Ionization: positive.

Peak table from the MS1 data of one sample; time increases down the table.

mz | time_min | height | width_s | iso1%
167.146 | 7.21 | 1.3e1 | 4 | -
110.020 | 7.22 | 1.9e1 | 4 | -
169.984 | 7.22 | 1.6e1 | 10 | -
128.957 | 7.24 | 4.8e1 | 8 | -
126.961 | 7.25 | 7.1e0 | 3 | -
139.992 | 7.30 | 1.4e1 | 6 | -
258.901 | 7.31 | 1.1e1 | 4 | -
172.006 | 7.31 | 8.1e0 | 4 | -
201.015 | 7.32 | 2.9e1 | 11 | -
100.510 | 7.32 | 1.8e1 | 9 | -
115.968 | 7.33 | 1.9e1 | 8 | -
143.959 | 7.35 | 1.6e1 | 4 | -
100.513 | 7.36 | 1.8e1 | 11 | -
110.023 | 7.37 | 2.2e1 | 12 | -
102.097 | 7.37 | 1.8e1 | 12 | -
396.223 | 7.37 | 1.9e1 | 5 | -
432.113 | 7.37 | 1.3e1 | 3 | -
127.039 | 7.37 | 1.0e1 | 4 | -
115.974 | 7.38 | 1.5e1 | 4 | -
258.894 | 7.40 | 8.1e0 | 6 | -
111.525 | 7.41 | 9.1e0 | 5 | -
169.986 | 7.44 | 1.5e1 | 9 | -
140.998 | 7.44 | 1.2e1 | 7 | -
128.957 | 7.45 | 4.2e1 | 7 | -
155.002 | 7.45 | 3.2e1 | 6 | -
185.996 | 7.46 | 1.6e1 | 4 | -
323.091 | 7.48 | 4.4e1 | 4 | -
110.020 | 7.48 | 2.3e1 | 4 | -
238.072 | 7.49 | 2.9e1 | 2 | -
111.985 | 7.49 | 2.2e1 | 6 | -
130.969 | 7.50 | 3.4e1 | 11 | -
128.960 | 7.51 | 4.0e1 | 4 | -
112.520 | 7.51 | 9.1e0 | 6 | -
102.097 | 7.52 | 2.3e1 | 8 | -
155.004 | 7.53 | 2.3e1 | 4 | -
324.090 | 7.53 | 7.1e0 | 4 | -
685.465 | 7.54 | 5.6e1 | 5 | -
308.089 | 7.54 | 2.2e1 | 6 | -
661.493 | 7.54 | 1.6e1 | 3 | -
348.283 | 7.55 | 5.6e1 | 4 | 25
1098.584 | 7.55 | 4.1e1 | 3 | -
1102.569 | 7.55 | 2.4e1 | 4 | -
699.444 | 7.55 | 2.3e1 | 4 | -
171.109 | 7.55 | 2.2e1 | 8 | -
710.412 | 7.55 | 1.9e1 | 4 | -
1047.665 | 7.55 | 1.0e1 | 3 | -
363.295 | 7.55 | 9.1e0 | 4 | -
391.286 | 7.55 | 8.1e0 | 5 | -
135.083 | 7.55 | 8.1e0 | 3 | -
267.074 | 7.56 | 4.5e1 | 6 | -
376.315 | 7.56 | 4.5e1 | 4 | -
367.166 | 7.56 | 4.4e1 | 3 | -
426.190 | 7.56 | 3.4e1 | 3 | -
1100.583 | 7.56 | 3.3e1 | 4 | -
481.321 | 7.56 | 3.1e1 | 4 | -
614.323 | 7.56 | 1.6e1 | 4 | -
241.202 | 7.56 | 1.3e1 | 5 | -
613.305 | 7.57 | 3.9e1 | 6 | -
369.215 | 7.57 | 3.6e1 | 3 | -
596.322 | 7.57 | 3.3e1 | 4 | -
125.102 | 7.57 | 1.6e1 | 8 | -
768.341 | 7.57 | 1.5e1 | 4 | -
107.089 | 7.58 | 1.9e1 | 12 | -
186.965 | 7.58 | 1.6e1 | 6 | -
178.141 | 7.58 | 1.2e1 | 6 | -
727.392 | 7.58 | 8.1e0 | 6 | -
117.964 | 7.58 | 7.1e0 | 4 | -
128.957 | 7.59 | 3.1e1 | 7 | -
323.088 | 7.59 | 2.9e1 | 4 | -
150.143 | 7.59 | 2.5e1 | 7 | -
724.418 | 7.59 | 8.1e0 | 4 | -
147.121 | 7.59 | 4.2e1 | 5 | -
117.074 | 7.59 | 1.1e1 | 6 | -
145.932 | 7.60 | 7.1e0 | 5 | -
367.164 | 7.61 | 3.5e1 | 2 | -
155.006 | 7.61 | 3.1e1 | 4 | -
130.973 | 7.61 | 2.8e1 | 8 | -
121.099 | 7.61 | 1.2e1 | 3 | -
111.090 | 7.61 | 9.1e0 | 5 | -
389.171 | 7.62 | 2.7e1 | 4 | -
111.989 | 7.64 | 1.0e1 | 6 | -
133.108 | 7.64 | 5.6e1 | 10 | -
119.087 | 7.64 | 3.8e1 | 2 | -
603.333 | 7.64 | 3.5e1 | 2 | -
121.107 | 7.64 | 2.6e1 | 6 | -
481.328 | 7.64 | 2.2e1 | 5 | -
779.323 | 7.64 | 1.1e1 | 4 | -
1704.923 | 7.64 | 9.1e0 | 4 | -
135.123 | 7.65 | 4.7e1 | 11 | -
720.405 | 7.65 | 1.9e1 | 3 | -
487.248 | 7.65 | 1.8e1 | 4 | -
524.265 | 7.65 | 1.6e1 | 4 | -
982.496 | 7.65 | 1.4e1 | 3 | -
162.144 | 7.66 | 4.9e1 | 4 | -
309.117 | 7.66 | 2.3e1 | 3 | -
105.075 | 7.66 | 1.8e1 | 4 | -
270.088 | 7.66 | 1.7e1 | 5 | -
159.972 | 7.66 | 8.5e0 | 3 | -
770.350 | 7.66 | 7.1e0 | 7 | -
167.148 | 7.67 | 2.2e1 | 3 | -
186.966 | 7.70 | 2.4e1 | 4 | -
115.973 | 7.70 | 1.4e1 | 6 | -
485.250 | 7.71 | 2.9e1 | 3 | -
280.103 | 7.71 | 1.8e1 | 7 | -
280.111 | 7.72 | 1.1e1 | 6 | -
185.991 | 7.73 | 1.5e1 | 5 | -
114.974 | 7.73 | 9.1e0 | 9 | -
536.156 | 7.73 | 8.1e0 | 3 | -
237.155 | 7.74 | 1.5e1 | 4 | -
119.093 | 7.75 | 1.8e1 | 4 | -
111.525 | 7.76 | 1.1e1 | 7 | -
142.962 | 7.76 | 9.3e0 | 6 | -
139.988 | 7.77 | 1.9e1 | 3 | -
105.076 | 7.77 | 1.0e1 | 4 | -
112.969 | 7.77 | 1.0e1 | 6 | -
158.009 | 7.80 | 1.0e1 | 6 | -
145.939 | 7.81 | 1.1e1 | 5 | -
111.990 | 7.82 | 1.9e1 | 3 | -
115.971 | 7.82 | 1.7e1 | 6 | -
186.972 | 7.83 | 3.8e1 | 4 | -
155.004 | 7.84 | 3.4e1 | 9 | -
241.898 | 7.84 | 1.3e1 | 5 | -
159.977 | 7.84 | 8.5e0 | 5 | -
130.973 | 7.85 | 4.3e1 | 24 | -
143.967 | 7.86 | 1.4e1 | 5 | -
111.522 | 7.86 | 1.8e1 | 7 | -
679.270 | 7.87 | 2.4e1 | 6 | -
257.240 | 7.89 | 5.0e1 | 3 | -
680.289 | 7.89 | 2.1e1 | 4 | -
487.283 | 7.89 | 1.9e1 | 2 | -
640.239 | 7.89 | 1.9e1 | 4 | -
1186.678 | 7.89 | 7.4e0 | 4 | -
513.299 | 7.90 | 3.6e1 | 3 | -
100.512 | 7.90 | 2.5e1 | 12 | -
312.122 | 7.90 | 1.7e1 | 5 | -
529.278 | 7.91 | 2.3e1 | 4 | -
257.235 | 7.91 | 3.9e1 | 9 | -
636.247 | 7.91 | 3.4e1 | 4 | -
547.302 | 7.91 | 3.4e1 | 6 | -
273.230 | 7.91 | 1.3e1 | 4 | -
169.982 | 7.92 | 1.6e1 | 6 | -
682.290 | 7.95 | 1.4e1 | 3 | -
114.971 | 7.95 | 1.0e1 | 5 | -
231.053 | 7.95 | 9.1e0 | 3 | -
618.188 | 7.95 | 8.1e0 | 3 | -
299.243 | 7.96 | 3.1e1 | 9 | -
565.321 | 7.96 | 1.8e1 | 4 | -
184.988 | 7.96 | 1.0e1 | 4 | -
568.332 | 7.97 | 4.3e1 | 3 | -
155.004 | 7.97 | 3.7e1 | 8 | -
283.251 | 7.97 | 3.1e1 | 8 | -
201.019 | 7.97 | 2.3e1 | 6 | -
139.964 | 8.00 | 8.6e0 | 2 | -
201.016 | 8.01 | 2.9e1 | 3 | -
532.303 | 8.01 | 1.8e1 | 5 | -
1461.840 | 8.02 | 1.1e1 | 3 | -
111.989 | 8.06 | 1.4e1 | 5 | -
102.096 | 8.07 | 2.5e1 | 27 | -
636.244 | 8.08 | 1.6e1 | 4 | -
182.990 | 8.08 | 3.8e1 | 7 | -
201.018 | 8.08 | 2.9e1 | 3 | -
141.002 | 8.08 | 8.0e0 | 4 | -
185.997 | 8.09 | 1.3e1 | 3 | -
115.969 | 8.10 | 1.7e1 | 15 | -
149.029 | 8.10 | 1.4e1 | 5 | -
111.524 | 8.10 | 1.3e1 | 6 | -
142.971 | 8.11 | 1.2e1 | 4 | -
201.014 | 8.12 | 2.8e1 | 11 | -
111.989 | 8.12 | 2.1e1 | 4 | -
110.022 | 8.13 | 2.3e1 | 7 | -
468.288 | 8.13 | 8.1e0 | 3 | -
128.958 | 8.13 | 4.9e1 | 38 | -
186.963 | 8.14 | 2.9e1 | 3 | -
184.993 | 8.14 | 1.2e1 | 8 | -
143.966 | 8.14 | 1.2e1 | 6 | -
100.514 | 8.16 | 2.1e1 | 12 | -
112.967 | 8.16 | 1.2e1 | 17 | -
241.894 | 8.18 | 1.6e1 | 3 | -
112.962 | 8.19 | 1.2e1 | 7 | -
149.955 | 8.19 | 8.1e0 | 4 | -
112.521 | 8.20 | 8.1e0 | 6 | -
114.967 | 8.21 | 7.1e0 | 9 | -
159.969 | 8.22 | 1.5e1 | 5 | -
185.989 | 8.24 | 1.8e1 | 9 | -
171.995 | 8.24 | 1.1e1 | 4 | -
169.985 | 8.24 | 1.3e1 | 8 | -
110.022 | 8.25 | 2.9e1 | 55 | -
144.981 | 8.28 | 9.3e0 | 3 | -
182.992 | 8.29 | 3.1e1 | 11 | -
117.968 | 8.29 | 7.2e0 | 4 | -
111.988 | 8.30 | 2.6e1 | 9 | -
243.892 | 8.30 | 7.6e0 | 2 | -
113.012 | 8.30 | 7.1e0 | 5 | -
130.018 | 8.31 | 1.0e1 | 5 | -
184.988 | 8.34 | 1.6e1 | 5 | -
113.017 | 8.34 | 8.0e0 | 4 | -
158.007 | 8.35 | 9.1e0 | 5 | -
228.199 | 8.35 | 1.6e1 | 6 | -
201.013 | 8.36 | 3.1e1 | 6 | -
102.096 | 8.37 | 2.2e1 | 13 | -
143.965 | 8.39 | 1.6e1 | 7 | -
117.963 | 8.39 | 8.2e0 | 5 | -
241.893 | 8.40 | 1.6e1 | 8 | -
159.977 | 8.41 | 9.1e0 | 4 | -
142.970 | 8.41 | 1.5e1 | 5 | -
185.995 | 8.42 | 1.6e1 | 7 | -
186.967 | 8.45 | 5.2e1 | 11 | -
111.527 | 8.46 | 1.1e1 | 8 | -
112.017 | 8.47 | 4.1e1 | 4 | -
117.967 | 8.48 | 9.1e0 | 4 | -
111.988 | 8.50 | 2.1e1 | 7 | -
182.993 | 8.51 | 2.8e1 | 8 | -
155.004 | 8.52 | 3.1e1 | 4 | -
112.964 | 8.53 | 1.5e1 | 5 | -
128.957 | 8.54 | 4.7e1 | 18 | -
169.983 | 8.54 | 1.7e1 | 7 | -
117.959 | 8.54 | 1.0e1 | 3 | -
113.021 | 8.55 | 1.1e1 | 3 | -
172.000 | 8.57 | 9.1e0 | 4 | -
100.017 | 8.57 | 9.1e0 | 8 | -
139.989 | 8.58 | 2.0e1 | 7 | -
100.512 | 8.58 | 1.8e1 | 19 | -
158.005 | 8.58 | 1.4e1 | 4 | -
201.013 | 8.60 | 3.0e1 | 8 | -
102.094 | 8.63 | 2.3e1 | 7 | -
115.969 | 8.63 | 2.2e1 | 10 | -
186.959 | 8.65 | 3.0e1 | 8 | -
112.966 | 8.68 | 1.2e1 | 8 | -
111.523 | 8.68 | 1.3e1 | 10 | -
1461.571 | 8.70 | 9.1e0 | 3 | -
165.993 | 8.71 | 8.1e0 | 4 | -
258.904 | 8.71 | 7.1e0 | 5 | -
186.965 | 8.72 | 3.6e1 | 10 | -
201.014 | 8.72 | 3.5e1 | 9 | -
185.991 | 8.72 | 1.1e1 | 4 | -
159.974 | 8.74 | 1.5e1 | 7 | -
102.095 | 8.77 | 2.1e1 | 14 | -
182.988 | 8.78 | 3.2e1 | 3 | -
201.021 | 8.79 | 2.8e1 | 7 | -
112.020 | 8.81 | 4.6e1 | 81 | -
115.965 | 8.81 | 1.4e1 | 5 | -
115.970 | 8.82 | 2.6e1 | 5 | -
155.005 | 8.83 | 4.2e1 | 4 | -
100.512 | 8.83 | 2.4e1 | 4 | -
140.999 | 8.83 | 1.2e1 | 4 | -
182.995 | 8.84 | 2.7e1 | 4 | -
184.995 | 8.84 | 9.1e0 | 4 | -
113.015 | 8.84 | 7.1e0 | 4 | -
172.005 | 8.87 | 8.3e0 | 4 | -
111.523 | 8.88 | 1.2e1 | 6 | -
112.520 | 8.88 | 7.8e0 | 4 | -
111.984 | 8.89 | 1.9e1 | 7 | -
241.891 | 8.92 | 1.6e1 | 8 | -
186.963 | 8.94 | 3.0e1 | 4 | -
142.967 | 8.96 | 1.3e1 | 3 | -
130.015 | 8.97 | 9.2e0 | 5 | -
140.998 | 8.97 | 7.8e0 | 5 | -
433.248 | 8.98 | 4.3e1 | 14 | -
791.398 | 8.98 | 1.1e1 | 3 | -
172.002 | 8.98 | 1.0e1 | 9 | -
143.962 | 8.99 | 1.4e1 | 4 | -
488.275 | 9.00 | 1.3e1 | 3 | -
182.992 | 9.01 | 3.1e1 | 4 | -
115.973 | 9.01 | 1.7e1 | 5 | -
474.260 | 9.02 | 5.2e1 | 14 | -
404.218 | 9.02 | 4.8e1 | 8 | 42
267.133 | 9.02 | 4.8e1 | 7 | -
121.069 | 9.02 | 4.5e1 | 11 | -
489.114 | 9.02 | 1.1e1 | 8 | -
100.513 | 9.06 | 2.1e1 | 14 | -
419.238 | 9.07 | 3.9e1 | 5 | -
114.978 | 9.07 | 8.1e0 | 6 | -
102.096 | 9.07 | 2.1e1 | 22 | -
486.108 | 9.08 | 1.9e1 | 8 | -
185.996 | 9.10 | 1.6e1 | 7 | -
159.972 | 9.11 | 1.1e1 | 5 | -
130.971 | 9.12 | 3.8e1 | 6 | -
128.959 | 9.12 | 3.4e1 | 9 | -
466.227 | 9.12 | 3.2e1 | 6 | -
467.226 | 9.12 | 1.8e1 | 4 | -
369.175 | 9.12 | 1.2e1 | 4 | -
141.001 | 9.12 | 8.1e0 | 4 | -
409.175 | 9.13 | 5.7e1 | 7 | -
145.936 | 9.13 | 9.1e0 | 4 | -
139.992 | 9.14 | 2.0e1 | 4 | -
171.997 | 9.14 | 8.3e0 | 4 | -
182.988 | 9.15 | 2.9e1 | 7 | -
488.266 | 9.15 | 1.3e1 | 7 | -
115.969 | 9.16 | 2.1e1 | 17 | -
112.964 | 9.16 | 1.7e1 | 13 | -
112.521 | 9.16 | 1.3e1 | 8 | -
169.985 | 9.17 | 1.4e1 | 8 | -
186.965 | 9.18 | 3.8e1 | 4 | -
404.221 | 9.18 | 2.4e1 | 9 | -
111.988 | 9.18 | 2.4e1 | 14 | -
277.185 | 9.18 | 1.1e1 | 6 | -
241.895 | 9.18 | 2.1e1 | 2 | -
143.966 | 9.18 | 1.6e1 | 5 | -
281.115 | 9.19 | 1.4e1 | 5 | -
475.252 | 9.19 | 1.4e1 | 4 | -
419.239 | 9.20 | 3.3e1 | 4 | -
105.074 | 9.23 | 3.6e1 | 6 | -
172.000 | 9.23 | 1.3e1 | 5 | -
100.514 | 9.24 | 1.9e1 | 6 | -
145.965 | 9.24 | 7.1e0 | 5 | -
111.523 | 9.25 | 2.0e1 | 13 | -
288.299 | 9.25 | 1.2e1 | 4 | -
487.124 | 9.25 | 9.1e0 | 5 | -
130.972 | 9.26 | 3.8e1 | 24 | -
184.990 | 9.26 | 1.7e1 | 11 | -
102.096 | 9.27 | 1.9e1 | 8 | -
474.257 | 9.28 | 3.6e1 | 3 | -
169.995 | 9.28 | 1.0e1 | 4 | -
186.966 | 9.30 | 3.1e1 | 3 | -
337.286 | 9.31 | 9.8e0 | 4 | -
185.989 | 9.32 | 2.1e1 | 5 | -
155.004 | 9.33 | 3.0e1 | 6 | -
113.020 | 9.33 | 2.0e1 | 4 | -
172.002 | 9.34 | 1.1e1 | 4 | -
114.970 | 9.34 | 7.1e0 | 4 | -
110.022 | 9.35 | 3.1e1 | 23 | -
115.971 | 9.36 | 2.0e1 | 9 | -
111.982 | 9.36 | 1.4e1 | 4 | -
112.520 | 9.36 | 1.3e1 | 5 | -
182.991 | 9.39 | 3.0e1 | 5 | -
100.511 | 9.39 | 2.4e1 | 11 | -
186.968 | 9.40 | 4.0e1 | 5 | -
114.967 | 9.41 | 7.1e0 | 5 | -
101.075 | 9.42 | 8.1e0 | 7 | -
112.963 | 9.45 | 1.0e1 | 6 | -
149.958 | 9.46 | 7.6e0 | 4 | -
100.013 | 9.47 | 8.1e0 | 2 | -
159.981 | 9.48 | 1.2e1 | 6 | -
185.990 | 9.48 | 1.1e1 | 5 | -
145.939 | 9.50 | 1.1e1 | 6 | -
140.999 | 9.50 | 1.0e1 | 6 | -
184.989 | 9.50 | 1.2e1 | 4 | -
128.957 | 9.51 | 4.9e1 | 72 | -
112.521 | 9.51 | 1.0e1 | 6 | -
182.984 | 9.54 | 3.3e1 | 4 | -
241.895 | 9.54 | 2.1e1 | 3 | -
110.020 | 9.56 | 2.9e1 | 4 | -
186.962 | 9.56 | 2.7e1 | 5 | -
185.985 | 9.56 | 1.4e1 | 4 | -
111.527 | 9.56 | 1.0e1 | 3 | -
241.889 | 9.58 | 1.3e1 | 3 | -
184.990 | 9.61 | 1.6e1 | 3 | -
171.989 | 9.61 | 8.1e0 | 6 | -
169.991 | 9.61 | 1.2e1 | 3 | -
111.522 | 9.61 | 1.1e1 | 3 | -
112.525 | 9.61 | 7.1e0 | 4 | -
182.990 | 9.63 | 3.0e1 | 5 | -
156.981 | 9.63 | 8.1e0 | 4 | -
158.011 | 9.64 | 1.1e1 | 3 | -
113.017 | 9.65 | 1.0e1 | 9 | -
100.512 | 9.67 | 2.4e1 | 19 | -
169.978 | 9.67 | 1.1e1 | 3 | -
111.524 | 9.67 | 1.7e1 | 4 | -
126.960 | 9.67 | 8.1e0 | 4 | -
275.205 | 9.70 | 1.6e1 | 4 | -
112.961 | 9.70 | 1.0e1 | 8 | -
113.022 | 9.72 | 1.1e1 | 4 | -
110.522 | 9.72 | 7.1e0 | 4 | -
201.018 | 9.72 | 2.6e1 | 5 | -
155.002 | 9.73 | 3.0e1 | 6 | -
184.989 | 9.74 | 2.1e1 | 3 | -
143.970 | 9.74 | 2.0e1 | 5 | -
112.519 | 9.75 | 1.0e1 | 13 | -
169.990 | 9.75 | 9.1e0 | 5 | -
111.984 | 9.76 | 2.1e1 | 27 | -
102.093 | 9.76 | 1.8e1 | 4 | -
169.985 | 9.76 | 1.2e1 | 5 | -
140.994 | 9.77 | 9.8e0 | 3 | -
171.988 | 9.77 | 7.1e0 | 4 | -
182.984 | 9.78 | 2.9e1 | 4 | -
140.958 | 9.78 | 9.1e0 | 3 | -
102.097 | 9.78 | 1.6e1 | 3 | -
158.009 | 9.78 | 1.1e1 | 6 | -
113.017 | 9.80 | 1.1e1 | 9 | -
100.013 | 9.80 | 1.0e1 | 6 | -
183.087 | 9.82 | 2.2e1 | 3 | -
115.969 | 9.82 | 2.0e1 | 5 | -
143.963 | 9.82 | 1.7e1 | 9 | -
139.975 | 9.82 | 1.5e1 | 6 | -
142.991 | 9.82 | 9.1e0 | 4 | -
139.997 | 9.83 | 1.9e1 | 12 | -
387.206 | 9.83 | 8.1e0 | 6 | -
111.523 | 9.84 | 2.0e1 | 4 | -
185.988 | 9.84 | 1.4e1 | 5 | -
141.000 | 9.86 | 9.0e0 | 8 | -
100.515 | 9.87 | 2.0e1 | 4 | -
182.989 | 9.88 | 3.2e1 | 5 | -
114.969 | 9.88 | 8.9e0 | 5 | -
242.897 | 9.89 | 9.1e0 | 3 | -
149.953 | 9.89 | 7.6e0 | 6 | -
115.970 | 9.89 | 2.2e1 | 8 | -
155.002 | 9.90 | 3.4e1 | 3 | -
185.993 | 9.91 | 1.2e1 | 4 | -
100.017 | 9.91 | 7.1e0 | 7 | -
415.224 | 9.94 | 3.8e1 | 11 | -
